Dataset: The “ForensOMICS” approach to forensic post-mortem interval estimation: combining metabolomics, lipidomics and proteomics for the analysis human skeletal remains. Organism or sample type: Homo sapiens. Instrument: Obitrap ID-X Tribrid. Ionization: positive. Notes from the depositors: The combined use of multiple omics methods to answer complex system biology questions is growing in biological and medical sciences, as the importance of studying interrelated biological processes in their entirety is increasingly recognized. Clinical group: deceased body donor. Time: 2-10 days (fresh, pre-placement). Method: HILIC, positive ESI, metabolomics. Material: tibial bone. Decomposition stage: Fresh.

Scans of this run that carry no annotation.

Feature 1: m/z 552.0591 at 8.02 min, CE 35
359.9959[36]|245.8431[36]|155.9957[48]|89.0594[100]

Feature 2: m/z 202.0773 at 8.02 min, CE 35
202.0769[100]|186.0749[3]|160.1359[3]|135.9547[4]

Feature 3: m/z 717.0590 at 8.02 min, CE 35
565.6193[53]|478.1252[52]|436.7138[53]|285.0466[64]|222.7930[44]|181.0378[63]|179.0406[100]|130.8429[43]|99.9564[45]|92.8946[40]

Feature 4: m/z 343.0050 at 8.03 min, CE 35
303.8464[100]|126.0769[88]|120.9688[89]|107.0568[94]

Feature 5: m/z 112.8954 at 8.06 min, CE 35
112.8952[94]|96.0803[100]|70.0647[49]|63.0755[26]

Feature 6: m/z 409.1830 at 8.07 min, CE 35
409.1830[100]|267.7626[7]|227.2416[6]|224.0587[6]|137.1018[7]|113.9443[7]|85.1005[7]

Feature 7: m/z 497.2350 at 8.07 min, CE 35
497.2348[100]|419.9322[6]|348.8478[6]|336.6816[6]|230.9344[6]|172.9325[6]

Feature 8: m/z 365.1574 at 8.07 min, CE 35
365.1570[100]|315.2259[11]|183.8940[10]|112.8954[23]

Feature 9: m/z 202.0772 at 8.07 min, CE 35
202.0770[100]|173.8590[3]|158.1320[3]|79.0711[4]|57.0820[3]

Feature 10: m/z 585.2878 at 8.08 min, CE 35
585.2869[100]|558.4387[6]|448.8651[6]|448.7036[7]|389.9286[6]|256.2452[6]|197.9807[7]|132.9910[5]|131.9060[5]|89.9086[6]

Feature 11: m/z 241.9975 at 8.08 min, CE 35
241.9979[100]|228.8503[71]|182.0072[64]|179.9719[70]|179.2201[59]|174.0994[66]|103.8721[70]|57.0886[66]

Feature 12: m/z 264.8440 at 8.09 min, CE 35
209.4871[10]|180.6125[9]|179.3215[11]|173.4578[28]|143.9235[10]|122.9241[10]|112.8952[100]|79.5554[10]|68.4444[10]

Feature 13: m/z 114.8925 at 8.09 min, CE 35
114.8926[100]|107.7073[99]|85.3667[82]|70.0648[100]|61.3135[81]|61.3018[90]|58.9632[87]|52.8678[81]

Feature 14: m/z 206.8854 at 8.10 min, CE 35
179.8374[6]|173.4658[12]|173.4569[26]|149.0564[6]|136.2651[7]|122.9240[100]|119.6328[6]|89.4971[6]|88.2294[7]|73.3652[7]|68.5406[7]|55.1177[6]

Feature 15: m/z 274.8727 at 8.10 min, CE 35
145.0702[8]|137.1404[7]|122.9240[100]

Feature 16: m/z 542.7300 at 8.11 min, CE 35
290.8463[47]|236.2964[2]|206.8850[73]|159.8347[3]|122.9239[100]|112.9395[2]

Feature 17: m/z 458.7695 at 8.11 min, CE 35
357.6751[2]|348.9769[2]|296.3705[3]|290.8463[5]|273.0567[3]|270.3032[3]|206.8851[50]|189.9432[2]|142.9382[2]|122.9240[100]|78.0152[2]

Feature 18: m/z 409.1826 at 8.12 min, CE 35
409.1828[100]|350.7256[6]|281.0356[7]|243.2722[6]|241.9968[13]|119.9075[6]|105.1009[6]|78.0904[5]|71.8981[6]|70.0646[6]

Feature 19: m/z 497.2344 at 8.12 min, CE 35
497.2340[100]|279.3018[5]|217.0719[6]|177.1226[5]|173.0665[6]|117.0071[5]

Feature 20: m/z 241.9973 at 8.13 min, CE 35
241.9972[100]|237.8955[22]|165.9380[25]|158.8022[21]|121.1263[21]|76.0665[21]

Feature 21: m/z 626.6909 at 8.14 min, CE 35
578.7552[3]|483.0903[3]|426.1630[3]|361.1947[4]|351.6703[4]|290.8463[79]|206.8850[79]|122.9240[100]|77.9922[4]

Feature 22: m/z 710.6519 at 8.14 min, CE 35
493.1420[4]|458.7689[7]|391.7582[4]|374.8087[5]|294.7379[5]|290.8485[100]|206.8867[75]|158.9140[4]|133.1375[4]|122.9249[91]|101.1168[5]

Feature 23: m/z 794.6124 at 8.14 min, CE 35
458.7693[19]|374.8073[10]|290.8462[100]|206.8850[76]|122.9239[59]|122.0002[3]|117.0490[3]|99.8977[3]|94.9849[3]

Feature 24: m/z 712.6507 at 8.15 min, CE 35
435.7709[15]|338.2859[13]|292.8468[63]|290.8484[79]|228.0637[12]|208.8849[44]|206.8867[74]|192.1005[15]|124.9228[24]|122.9249[100]|89.0598[18]|85.9358[11]

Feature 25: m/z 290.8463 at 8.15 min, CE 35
206.8851[3]|122.9240[100]

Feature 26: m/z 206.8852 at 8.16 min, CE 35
122.9240[100]|83.8702[4]|72.0321[5]

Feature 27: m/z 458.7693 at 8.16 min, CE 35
453.0078[3]|290.8468[6]|206.8852[54]|171.7870[3]|122.9240[100]|105.9277[3]

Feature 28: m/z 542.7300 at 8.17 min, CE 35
540.9489[3]|290.8464[35]|206.8852[78]|181.7875[3]|148.0609[3]|122.9240[100]|113.1345[3]

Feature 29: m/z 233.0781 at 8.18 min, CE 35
181.7883[12]|173.8221[12]|173.4657[37]|173.4563[100]|154.7433[13]|143.5598[12]|121.2569[11]|104.1963[12]|103.9718[11]|85.2498[11]|62.8573[11]|53.1051[12]

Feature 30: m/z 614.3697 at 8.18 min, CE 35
614.3707[100]|519.4459[24]|254.2775[27]|124.9221[35]

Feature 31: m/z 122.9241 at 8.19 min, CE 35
106.9803[82]|85.9439[78]|79.0666[100]

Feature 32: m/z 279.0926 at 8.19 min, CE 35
246.9283[34]|220.0594[100]|219.0565[56]|191.1409[37]|127.1545[31]|118.0734[33]

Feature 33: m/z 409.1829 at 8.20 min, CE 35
409.1826[100]|381.8517[5]|311.2302[5]|97.9191[4]|86.1006[4]

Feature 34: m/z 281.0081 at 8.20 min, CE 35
206.0313[31]|198.2482[31]|180.6141[26]|173.4584[50]|159.4109[27]|149.5488[29]|147.3745[38]|147.3634[50]|147.3553[57]|147.3438[48]|147.3351[34]|125.3031[25]|112.8951[100]|85.5312[29]|75.8001[25]|71.6925[29]|66.6629[25]|60.3671[24]|59.4643[36]

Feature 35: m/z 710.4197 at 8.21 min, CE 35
710.4245[100]|478.1805[18]|367.3191[18]|315.0050[19]|135.0130[18]|133.0859[26]|126.1516[16]|89.0599[37]|87.9076[15]

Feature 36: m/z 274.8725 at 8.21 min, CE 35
217.1439[13]|134.0616[13]|122.9240[100]|96.0635[12]|84.9538[14]

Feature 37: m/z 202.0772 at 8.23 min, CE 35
202.0770[100]|173.4628[6]|173.4554[5]|117.7011[4]|103.1205[3]|102.0910[4]|62.1703[3]|58.1971[3]|55.5514[3]

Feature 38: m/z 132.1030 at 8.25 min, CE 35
86.0960[100]

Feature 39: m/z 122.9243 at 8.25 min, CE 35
113.5179[81]|99.8150[93]|96.1635[95]|63.4871[100]|53.5515[79]

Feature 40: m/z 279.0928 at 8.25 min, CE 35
252.1387[30]|221.9689[31]|220.0595[100]|103.9616[25]|87.0283[26]

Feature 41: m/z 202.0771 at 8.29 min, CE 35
202.0770[100]|184.0735[4]|102.0911[5]|79.0131[3]|70.0648[6]|67.9066[3]

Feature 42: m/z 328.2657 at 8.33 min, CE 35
319.3138[31]|180.0416[29]|137.9761[36]|98.9837[100]|93.0362[91]|75.0256[32]

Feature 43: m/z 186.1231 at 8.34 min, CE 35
186.1229[3]|169.0966[3]|141.1015[14]|117.9791[2]|116.9712[3]|70.0648[100]|62.0543[2]

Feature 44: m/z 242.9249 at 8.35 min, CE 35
236.2952[71]|184.1153[100]|160.8249[64]|128.0813[88]|104.9546[65]|80.9036[66]|71.0892[58]|61.0154[62]

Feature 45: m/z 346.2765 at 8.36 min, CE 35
308.9224[26]|304.2292[100]|288.9644[28]|225.8706[26]|207.8512[32]|203.1838[26]|147.1228[29]|128.0128[30]|117.0725[47]|93.0362[84]|75.0257[57]|60.9080[26]

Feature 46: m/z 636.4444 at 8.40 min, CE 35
430.2452[51]|375.8481[54]|217.8047[57]|195.1969[55]|89.0592[100]|87.0001[44]

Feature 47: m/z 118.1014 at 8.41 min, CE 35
59.0726[61]|58.0648[100]

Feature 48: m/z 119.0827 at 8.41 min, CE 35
60.0760[70]|59.0726[43]|59.0682[100]|58.0648[71]

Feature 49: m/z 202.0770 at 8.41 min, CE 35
202.0771[100]|198.9978[3]|180.1237[4]|178.9130[3]|144.1012[12]|102.0905[4]|65.0616[3]

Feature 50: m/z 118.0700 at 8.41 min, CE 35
59.0726[54]|58.0648[100]

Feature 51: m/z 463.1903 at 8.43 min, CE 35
463.1908[100]|408.7396[6]|380.0321[6]|375.8734[5]|372.2709[5]|370.4477[5]|361.1477[6]|333.7564[6]|326.0018[5]|265.1260[7]|230.2313[5]|155.8837[6]|144.9937[6]|103.8526[5]

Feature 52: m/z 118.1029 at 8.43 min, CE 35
59.0726[70]|58.0648[100]

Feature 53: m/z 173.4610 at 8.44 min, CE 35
173.4598[100]|168.0490[40]|147.3980[46]|147.3788[44]|147.3701[72]|147.3611[71]|147.3505[84]|147.3407[41]|120.0485[42]|77.2635[35]|64.9537[41]|58.6509[36]|50.6922[43]

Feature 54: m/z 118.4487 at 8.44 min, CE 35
59.0727[42]|58.0648[100]

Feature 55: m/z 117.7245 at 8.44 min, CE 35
72.0804[3]|59.0727[46]|58.0648[100]

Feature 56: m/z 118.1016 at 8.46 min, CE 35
59.0727[83]|58.0649[100]

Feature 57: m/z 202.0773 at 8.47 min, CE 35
202.0770[100]|163.2102[3]|104.0286[3]|90.8917[3]|68.9776[3]|68.8969[3]

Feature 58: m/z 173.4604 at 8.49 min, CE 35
173.4639[70]|173.4570[100]|143.1028[59]|115.8000[53]|98.7521[57]|97.1436[58]|97.0779[62]|89.6343[56]|82.1643[52]|75.7473[58]|68.8713[51]|64.0176[58]|62.3693[52]|61.4625[48]|57.2604[59]

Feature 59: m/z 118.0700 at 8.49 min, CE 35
59.0727[54]|58.0648[100]

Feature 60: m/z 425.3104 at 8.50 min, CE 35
378.8930[73]|362.1505[100]|175.0477[70]|134.0405[75]|110.0994[90]

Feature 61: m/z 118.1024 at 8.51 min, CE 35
59.0726[76]|58.0648[100]

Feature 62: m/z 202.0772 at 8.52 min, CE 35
202.0769[100]|191.9698[3]|183.1583[3]|173.4581[29]|83.3882[3]

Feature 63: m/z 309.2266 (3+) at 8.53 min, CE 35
699.7521[34]|628.6841[31]|495.4839[34]|465.5673[31]|286.6951[30]|266.3345[28]|260.4989[27]|257.8754[45]|229.1171[26]|227.4256[26]|191.2317[26]|173.4637[100]|152.7429[23]|139.1218[26]|127.3448[23]|115.1215[19]|101.7801[17]|101.6232[15]
